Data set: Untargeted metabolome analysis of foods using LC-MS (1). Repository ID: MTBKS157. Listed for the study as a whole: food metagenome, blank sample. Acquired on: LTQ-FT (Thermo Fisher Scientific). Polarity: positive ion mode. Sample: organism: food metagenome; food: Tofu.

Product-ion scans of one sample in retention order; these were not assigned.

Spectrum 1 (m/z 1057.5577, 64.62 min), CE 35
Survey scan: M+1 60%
468.2075 32
475.2883 38
486.1782 100
581.5842 36
663.8455 48
1021.7220 16

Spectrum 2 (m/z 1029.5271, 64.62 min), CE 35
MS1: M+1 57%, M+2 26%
744.5424 49
768.3400 38
772.4550 94
848.9813 50
928.6528 100
934.6096 50
966.1473 47
985.6007 19
986.6599 41
1013.2548 48

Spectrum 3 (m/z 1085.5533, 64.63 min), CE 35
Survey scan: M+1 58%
836.3391 46
856.4313 48
895.0310 94
1000.5540 81
1067.5200 100

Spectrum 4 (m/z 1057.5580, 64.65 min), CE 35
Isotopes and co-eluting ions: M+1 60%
585.9673 47
876.6082 46
911.4945 100
1014.1436 45

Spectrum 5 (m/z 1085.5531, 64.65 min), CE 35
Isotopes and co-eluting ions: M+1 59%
323.0283 27
324.2392 73
673.3695 43
819.6782 46
941.2697 19
1000.3969 100
1069.6212 49

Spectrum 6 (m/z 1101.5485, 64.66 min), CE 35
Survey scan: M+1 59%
796.2119 61
842.6495 100
930.1277 60
937.2761 43
940.6072 43

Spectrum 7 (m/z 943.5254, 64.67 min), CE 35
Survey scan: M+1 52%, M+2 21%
441.1852 12
566.3781 30
599.6329 25
616.3704 49
797.2683 100
820.5473 65
843.6345 14
855.3832 31
905.3006 15

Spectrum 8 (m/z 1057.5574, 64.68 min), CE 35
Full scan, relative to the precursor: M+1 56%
728.6923 72
860.1448 100

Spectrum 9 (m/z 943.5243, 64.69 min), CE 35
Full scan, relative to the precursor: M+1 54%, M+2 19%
441.2459 33
583.1472 56
598.7799 38
599.5995 52
731.5547 45
797.1615 85
863.0607 100

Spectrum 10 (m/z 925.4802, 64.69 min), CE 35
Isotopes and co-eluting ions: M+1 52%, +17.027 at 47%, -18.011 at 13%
713.8891 55
745.9185 58
880.8718 100
889.4026 68
906.5062 52

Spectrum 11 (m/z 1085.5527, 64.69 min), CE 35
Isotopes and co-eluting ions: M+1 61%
411.2145 7
520.9391 6
525.6622 9
549.1278 24
890.3000 100
1000.2651 16
1043.8748 33
1052.8191 7

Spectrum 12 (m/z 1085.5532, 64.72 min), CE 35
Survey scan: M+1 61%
415.1405 45
622.0068 67
657.6674 48
813.2483 79
866.5068 89
988.7904 75
999.3464 100

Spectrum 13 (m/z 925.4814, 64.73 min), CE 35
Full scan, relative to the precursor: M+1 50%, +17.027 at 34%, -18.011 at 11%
334.7444 25
579.8251 12
617.0688 30
773.0917 14
844.4900 21
850.6754 19
851.5127 30
911.5027 100

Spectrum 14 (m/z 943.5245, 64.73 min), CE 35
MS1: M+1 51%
400.2958 46
419.2137 25
423.7475 22
440.5397 13
459.0673 27
489.5402 23
617.2612 50
657.0445 77
751.3469 22
778.9715 19
797.1705 36
901.1795 100
925.2812 62

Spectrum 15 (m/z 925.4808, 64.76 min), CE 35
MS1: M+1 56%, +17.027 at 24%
419.8326 26
757.2466 30
763.1887 100
834.6439 72
865.2925 22
907.3753 23

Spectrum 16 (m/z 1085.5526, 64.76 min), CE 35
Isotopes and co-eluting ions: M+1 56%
286.1290 59
295.2689 6
542.7390 36
925.2800 29
1041.8545 33
1054.2871 100

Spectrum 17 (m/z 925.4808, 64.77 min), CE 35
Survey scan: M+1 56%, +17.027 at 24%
311.8734 33
582.0601 100
669.4570 47
682.3679 90

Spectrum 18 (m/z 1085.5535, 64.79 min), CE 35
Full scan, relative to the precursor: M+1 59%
689.4666 91
840.1362 49
841.6976 38
862.3862 94
895.1392 100
1041.6299 66

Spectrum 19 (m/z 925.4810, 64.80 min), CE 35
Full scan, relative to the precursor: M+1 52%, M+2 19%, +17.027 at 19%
890.4531 100
892.3874 70

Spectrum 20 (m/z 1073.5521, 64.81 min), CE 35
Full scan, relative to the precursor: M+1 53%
899.2695 100

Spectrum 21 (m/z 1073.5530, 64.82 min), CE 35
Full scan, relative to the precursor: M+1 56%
515.1935 87
640.2351 76
973.0966 73
1012.8159 100

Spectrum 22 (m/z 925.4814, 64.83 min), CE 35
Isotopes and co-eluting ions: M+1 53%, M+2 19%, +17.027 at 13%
380.9674 35
403.3728 23
552.3803 58
586.5891 38
699.2156 35
728.3454 27
755.3669 59
816.6503 37
852.0266 19
879.9258 100

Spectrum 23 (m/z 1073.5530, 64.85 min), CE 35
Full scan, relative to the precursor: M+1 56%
288.5679 100
889.4286 78

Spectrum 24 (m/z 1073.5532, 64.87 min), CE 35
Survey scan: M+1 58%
794.8008 24
992.5461 37
1005.9741 42
1063.8417 100

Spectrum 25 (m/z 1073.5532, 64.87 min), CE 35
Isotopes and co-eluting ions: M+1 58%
778.4262 100
833.4292 55
1013.3237 33
1032.7017 45

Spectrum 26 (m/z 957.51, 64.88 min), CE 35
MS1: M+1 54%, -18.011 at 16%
425.3429 67
443.2627 56
563.5682 59
811.2728 100
844.2493 46
897.2493 61
921.5173 80

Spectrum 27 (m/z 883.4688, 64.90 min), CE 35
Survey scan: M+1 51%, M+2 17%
403.3126 4
405.4274 15
423.3605 88
509.1307 5
527.2285 10
581.4611 100
598.9779 5
599.5883 13
684.8920 4
702.4001 4
703.2075 7
720.8785 3
724.8907 4
864.9738 11

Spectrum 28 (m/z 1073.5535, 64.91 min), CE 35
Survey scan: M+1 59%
576.4287 63
780.0309 100
869.8464 65
1008.1425 71

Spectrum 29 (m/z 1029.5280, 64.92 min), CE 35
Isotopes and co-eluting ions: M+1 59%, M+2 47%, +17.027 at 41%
423.4716 31
432.8453 98
676.6420 61
679.9364 18
957.8633 34
998.4661 100

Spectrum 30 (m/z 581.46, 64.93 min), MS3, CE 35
197.4841 43
199.3577 20
257.3092 24
281.3035 88
291.5101 15
307.3070 45
309.6608 39
323.3431 40
363.3374 75
365.5029 27
393.2717 16
403.4333 23
405.3807 100
511.3787 16

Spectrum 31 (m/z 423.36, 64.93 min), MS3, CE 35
177.0390 41
201.1267 49
215.2108 51
217.2177 89
229.3758 43
241.2492 43
254.9861 61
259.2254 62
271.1899 54
281.4216 40
295.4668 90
365.3736 71
395.3587 71
405.5249 100

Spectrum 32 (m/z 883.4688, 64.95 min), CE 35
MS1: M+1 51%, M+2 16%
259.0862 3
313.1125 3
365.3905 3
405.3747 25
422.7899 8
423.4451 83
509.2568 2
526.8611 10
563.4791 3
581.4031 100
599.2313 26
685.0726 5
702.9553 12
721.1620 3

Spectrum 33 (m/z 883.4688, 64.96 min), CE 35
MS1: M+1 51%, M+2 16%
259.0360 4
377.9851 9
417.3877 4
423.2590 75
424.4000 67
527.2510 6
528.5701 19
581.4331 100
582.4049 58
599.4399 18
600.4260 7
701.4319 4
703.7824 8
715.4920 4

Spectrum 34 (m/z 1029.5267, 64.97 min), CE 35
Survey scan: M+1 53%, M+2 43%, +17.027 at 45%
415.2669 83
705.6254 100

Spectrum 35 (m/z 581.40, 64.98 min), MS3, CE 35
173.7372 50
217.3114 21
241.2847 32
253.3483 37
281.2988 21
283.3089 25
285.3773 35
311.3074 25
365.5502 99
405.4096 100
417.4969 23
423.6747 55
433.2292 26
445.3624 24

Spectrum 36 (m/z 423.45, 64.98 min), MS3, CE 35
201.2043 73
203.1262 21
215.1190 34
217.0381 38
227.1839 78
241.2014 19
245.4734 52
257.3033 34
285.4727 24
311.5825 26
353.2465 20
365.2592 74
393.3217 87
405.4873 100

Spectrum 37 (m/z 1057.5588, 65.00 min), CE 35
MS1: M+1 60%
326.0432 23
1017.8774 100

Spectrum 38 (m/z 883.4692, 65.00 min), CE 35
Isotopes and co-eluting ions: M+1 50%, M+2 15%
339.1396 3
365.3887 3
405.3228 12
419.2022 3
423.3391 86
509.3389 3
527.1342 9
581.4202 100
599.3306 13
685.3322 5
702.6578 12
703.2906 6
764.7029 4
846.5240 3

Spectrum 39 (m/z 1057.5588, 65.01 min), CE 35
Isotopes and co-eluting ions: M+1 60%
472.9657 20
624.2698 60
830.6217 100
988.0255 59
1021.3757 48

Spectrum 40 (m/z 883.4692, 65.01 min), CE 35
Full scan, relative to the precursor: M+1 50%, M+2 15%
283.1006 6
366.7002 7
423.3509 49
424.3755 100
528.2235 5
581.4444 39
582.4753 90
599.1335 13
600.2014 21
721.7288 4
806.7963 6
830.3604 6
847.5915 15
866.0099 9

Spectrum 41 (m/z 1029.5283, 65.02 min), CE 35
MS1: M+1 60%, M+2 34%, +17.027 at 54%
413.4691 100
464.0873 41
589.9431 61
823.3687 56
967.6417 56

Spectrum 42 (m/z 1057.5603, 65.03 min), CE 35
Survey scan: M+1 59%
798.4113 100
861.6875 86

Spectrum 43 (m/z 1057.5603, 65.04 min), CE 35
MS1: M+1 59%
618.7494 100
899.7480 60
1026.9688 43
1039.4675 19

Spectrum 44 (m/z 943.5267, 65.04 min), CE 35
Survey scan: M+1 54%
336.8223 100
423.1409 10
439.2746 41
496.3909 5
615.1238 20
618.2243 28
639.2215 31

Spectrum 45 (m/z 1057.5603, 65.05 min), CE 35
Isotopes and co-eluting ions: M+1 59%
989.4175 100
1021.4482 12

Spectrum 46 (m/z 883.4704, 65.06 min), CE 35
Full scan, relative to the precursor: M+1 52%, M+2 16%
268.0677 39
366.3860 29
423.3120 88
526.6690 52
528.3840 20
581.1896 59
582.4813 100
599.6404 25
601.4479 23
704.1733 41
847.5472 10
866.7107 99

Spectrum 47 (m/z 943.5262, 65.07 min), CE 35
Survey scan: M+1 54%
600.8886 45
693.0527 100

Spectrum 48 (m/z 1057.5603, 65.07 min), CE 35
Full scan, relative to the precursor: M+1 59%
584.1683 100

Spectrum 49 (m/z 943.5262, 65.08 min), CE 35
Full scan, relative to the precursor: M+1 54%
319.3680 15
443.2711 37
465.4310 48
600.3542 53
601.2305 22
617.5856 19
783.9510 41
886.4720 13
927.8220 100

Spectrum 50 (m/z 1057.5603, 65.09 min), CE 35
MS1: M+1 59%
753.8215 49
911.7314 100
1040.4789 70

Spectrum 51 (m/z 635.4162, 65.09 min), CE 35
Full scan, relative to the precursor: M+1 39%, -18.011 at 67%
282.1979 30
313.0557 24
434.4288 22
441.3954 23
454.3064 22
476.9327 30
492.0853 38
506.5300 55
510.4805 20
557.1799 60
575.1943 24
599.1188 100
615.6520 34
617.1993 88

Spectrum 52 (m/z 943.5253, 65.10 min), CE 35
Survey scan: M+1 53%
409.4244 100
755.0734 27

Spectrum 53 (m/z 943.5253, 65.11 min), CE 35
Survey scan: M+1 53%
269.1337 10
424.4793 61
439.3653 17
583.7071 12
601.0705 16
618.3566 25
619.2807 39
635.3315 9
794.4119 8
890.2484 28
906.8968 100
909.6894 12
927.0285 35

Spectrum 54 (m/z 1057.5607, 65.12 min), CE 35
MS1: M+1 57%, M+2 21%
999.8633 100

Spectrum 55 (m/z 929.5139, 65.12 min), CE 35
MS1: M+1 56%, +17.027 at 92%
643.2336 34
895.3546 77
919.2153 100

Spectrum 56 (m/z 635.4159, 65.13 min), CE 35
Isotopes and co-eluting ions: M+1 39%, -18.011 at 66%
387.4398 12
397.2808 22
473.2839 12
474.2197 17
491.0948 47
492.2736 50
494.3750 16
503.8696 23
510.2278 61
559.4282 30
599.4117 90
602.8860 37
603.5638 25
617.1389 100

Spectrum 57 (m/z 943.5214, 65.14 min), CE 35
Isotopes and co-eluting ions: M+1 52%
599.3091 62
620.3441 38
732.6269 41
767.7931 48
881.8492 100

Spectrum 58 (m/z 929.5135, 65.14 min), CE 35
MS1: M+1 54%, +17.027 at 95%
339.1701 8
383.0999 4
395.2111 7
419.4080 4
423.4832 23
441.2328 72
458.4604 16
577.3651 4
581.2596 52
599.1216 71
617.0383 100
634.9012 27
797.4849 38
826.0408 5

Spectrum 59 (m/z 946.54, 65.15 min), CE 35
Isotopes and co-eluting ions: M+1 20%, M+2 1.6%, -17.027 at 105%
327.2653 20
439.1566 100
636.5988 11
886.6073 29

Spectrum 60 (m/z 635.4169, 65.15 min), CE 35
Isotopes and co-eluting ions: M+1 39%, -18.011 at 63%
287.0635 24
418.4892 23
479.1519 12
493.5611 13
494.2859 13
505.4123 13
510.3458 32
514.3379 33
579.3546 8
599.4908 31
605.2166 22
617.0314 100
617.6791 25
630.0075 8

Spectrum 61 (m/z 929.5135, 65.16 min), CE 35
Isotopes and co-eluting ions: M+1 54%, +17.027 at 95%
383.2719 12
412.3186 12
424.4102 16
441.2323 67
442.4393 23
581.4069 23
582.4894 14
599.4521 38
600.2996 100
616.6996 17
618.0165 67
797.1669 38
798.3198 20
894.3085 14

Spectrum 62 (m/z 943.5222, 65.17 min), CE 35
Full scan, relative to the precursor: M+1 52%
423.4037 37
441.3540 34
459.0399 11
581.4630 25
599.3226 100
600.1985 11
617.1420 65
635.1023 15
763.2418 17
781.2484 23
782.0646 9
796.9482 36
797.5909 11
924.8943 10

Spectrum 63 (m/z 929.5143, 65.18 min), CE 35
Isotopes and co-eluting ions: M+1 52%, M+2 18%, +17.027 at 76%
308.3366 12
407.3489 6
423.5137 14
441.2559 10
536.0908 7
581.0989 5
581.7670 4
599.4108 100
616.9971 26
621.1829 3
686.4417 4
737.3953 5
797.2376 15
910.7215 16

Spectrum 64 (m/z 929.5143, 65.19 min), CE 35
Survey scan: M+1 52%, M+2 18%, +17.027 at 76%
261.7397 8
424.3354 22
441.0838 32
442.3809 9
599.5195 54
600.3332 100
617.4009 19
618.3430 30
636.1985 10
798.1727 23

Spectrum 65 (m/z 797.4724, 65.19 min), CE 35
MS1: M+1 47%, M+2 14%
315.0188 43
441.0210 100
559.4795 33
581.3437 68
599.1904 43

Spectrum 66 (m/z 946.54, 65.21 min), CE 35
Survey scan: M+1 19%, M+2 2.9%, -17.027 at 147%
301.9071 43
446.7210 100
508.9700 87

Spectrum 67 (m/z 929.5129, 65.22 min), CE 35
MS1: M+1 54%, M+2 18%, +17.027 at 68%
408.3635 13
423.2922 7
424.5017 28
441.2472 68
442.1976 83
453.7127 7
581.4327 21
582.5368 53
596.6037 7
599.2497 45
600.4355 77
617.1752 100
617.9138 65
636.1210 27

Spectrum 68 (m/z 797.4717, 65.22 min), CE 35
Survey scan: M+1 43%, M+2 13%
212.8082 12
391.1697 12
599.3552 100
616.5860 18
666.4025 9

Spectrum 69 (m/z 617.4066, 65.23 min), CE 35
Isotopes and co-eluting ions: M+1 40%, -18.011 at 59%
254.9718 1
271.2090 1
289.0573 1
367.1088 2
405.3621 1
460.4557 2
481.6842 1
482.5177 1
494.4011 19
540.9731 1
566.8371 2
585.3163 100
599.5285 9

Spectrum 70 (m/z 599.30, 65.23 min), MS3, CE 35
229.2399 27
248.5066 100
344.4284 38
393.5880 52
400.2869 40
405.2573 54
517.5152 95

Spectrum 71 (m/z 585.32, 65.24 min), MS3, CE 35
284.7682 4
297.4227 29
315.4164 10
418.2606 6
420.8959 3
442.1976 5
448.7090 21
450.2219 23
460.2542 100
460.8558 2
462.2446 80
489.8708 6
492.3826 10
567.3405 35

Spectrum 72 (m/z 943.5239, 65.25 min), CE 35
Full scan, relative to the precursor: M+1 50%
423.3056 31
440.7404 6
441.3412 57
485.1190 7
581.4688 20
599.3118 100
605.1876 17
616.4777 14
617.1325 74
635.0909 23
763.1728 9
781.0488 33
797.0181 49
924.9063 21

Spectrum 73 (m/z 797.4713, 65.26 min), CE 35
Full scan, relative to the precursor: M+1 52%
359.3839 10
363.2486 25
441.0221 100
581.8549 61
599.3599 12
617.0538 34
778.8535 30

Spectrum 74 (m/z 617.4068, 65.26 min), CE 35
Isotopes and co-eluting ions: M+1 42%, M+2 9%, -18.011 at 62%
160.9137 2
423.2667 2
462.2823 2
494.4053 28
581.8134 2
585.3408 100
598.1108 3
599.2357 22

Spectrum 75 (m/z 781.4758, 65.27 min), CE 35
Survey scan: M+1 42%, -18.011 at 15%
442.9625 89
599.6517 63
721.8104 52
758.1639 32
763.5908 100

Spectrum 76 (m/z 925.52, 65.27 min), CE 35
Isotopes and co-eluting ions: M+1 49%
259.2054 61
273.5059 44
366.4316 100

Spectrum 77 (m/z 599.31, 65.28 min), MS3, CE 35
229.3642 27
255.0833 47
267.1455 16
363.4183 28
365.3150 13
423.4368 55
581.5847 100

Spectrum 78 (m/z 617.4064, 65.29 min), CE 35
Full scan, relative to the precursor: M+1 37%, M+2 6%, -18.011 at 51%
225.0898 1
227.1971 2
297.2978 5
421.1852 2
448.9241 5
459.9807 3
462.3748 1
494.1754 2
581.3427 2
585.2968 100
599.3314 8

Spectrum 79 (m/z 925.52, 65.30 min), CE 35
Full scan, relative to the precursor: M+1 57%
299.4826 93
899.2807 100

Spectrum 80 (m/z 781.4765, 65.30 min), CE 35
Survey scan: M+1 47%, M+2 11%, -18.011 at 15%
423.5575 27
570.0385 100

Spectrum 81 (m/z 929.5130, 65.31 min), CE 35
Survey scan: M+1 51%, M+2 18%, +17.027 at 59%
284.2002 27
338.8042 38
365.1854 52
425.0633 17
442.3566 24
582.3546 84
583.6848 21
601.6859 100
618.9741 47
636.7599 41
736.7155 28
799.3940 38

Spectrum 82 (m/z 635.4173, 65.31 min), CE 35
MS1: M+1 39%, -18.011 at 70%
462.0194 10
489.5297 10
491.1132 100
511.3725 21
546.3313 13
559.3527 24
578.4377 13
599.3638 65
602.5882 45
617.5515 39
618.4676 20

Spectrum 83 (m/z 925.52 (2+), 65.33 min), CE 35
617.1036 100
844.8020 81
1489.8353 25
1674.6554 75
1732.1266 29
1759.9315 25
1774.6614 22
1776.9659 46
1788.2477 28
1798.9451 25
1806.4249 19
1815.0099 53
1818.6552 38
1823.1000 48

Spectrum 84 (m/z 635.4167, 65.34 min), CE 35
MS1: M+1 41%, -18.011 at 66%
315.1362 22
433.4799 19
495.3685 70
502.2697 20
541.7000 15
574.7289 8
583.5361 10
618.5109 100

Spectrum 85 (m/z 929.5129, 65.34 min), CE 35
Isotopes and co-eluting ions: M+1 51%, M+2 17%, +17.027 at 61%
394.6951 21
424.3073 12
442.1327 59
443.0790 19
583.3759 23
601.2075 74
618.3304 34
676.6142 8
696.0949 100
798.7421 30

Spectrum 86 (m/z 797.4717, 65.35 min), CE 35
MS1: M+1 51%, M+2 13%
246.0612 19
364.9894 5
380.3442 8
394.2440 9
423.4835 11
442.3604 40
599.4814 100
600.2929 53
602.2391 15
618.4070 17
621.2241 9

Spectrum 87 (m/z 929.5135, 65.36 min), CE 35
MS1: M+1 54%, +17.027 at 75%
297.2941 7
337.3300 6
423.4368 13
424.4647 32
443.3760 9
513.1411 12
582.8420 10
597.2536 11
599.3714 39
600.3913 54
601.5634 24
618.2043 100
619.2747 31
769.5214 15

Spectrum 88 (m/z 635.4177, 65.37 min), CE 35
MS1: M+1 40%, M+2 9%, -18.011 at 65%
184.1434 53
241.1507 49
277.1581 21
334.0911 18
340.1096 29
491.5548 88
492.4197 29
495.0314 39
505.2631 18
510.9449 38
535.1281 48
600.4720 23
604.0897 76
618.4361 100

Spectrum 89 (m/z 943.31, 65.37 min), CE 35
559.0359 83
877.3267 100

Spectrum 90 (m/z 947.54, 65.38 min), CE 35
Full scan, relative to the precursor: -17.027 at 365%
265.1774 16
427.3522 60
440.1697 52
507.4336 32
818.3096 52
929.4619 100

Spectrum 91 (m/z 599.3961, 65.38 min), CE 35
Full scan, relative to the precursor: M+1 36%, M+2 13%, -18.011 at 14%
217.2639 4
227.0480 4
229.1671 5
247.2227 6
351.2377 11
365.2009 5
379.2042 5
405.4155 18
421.4008 6
423.4435 62
441.3892 46
451.3418 4
563.4378 6
581.3947 100
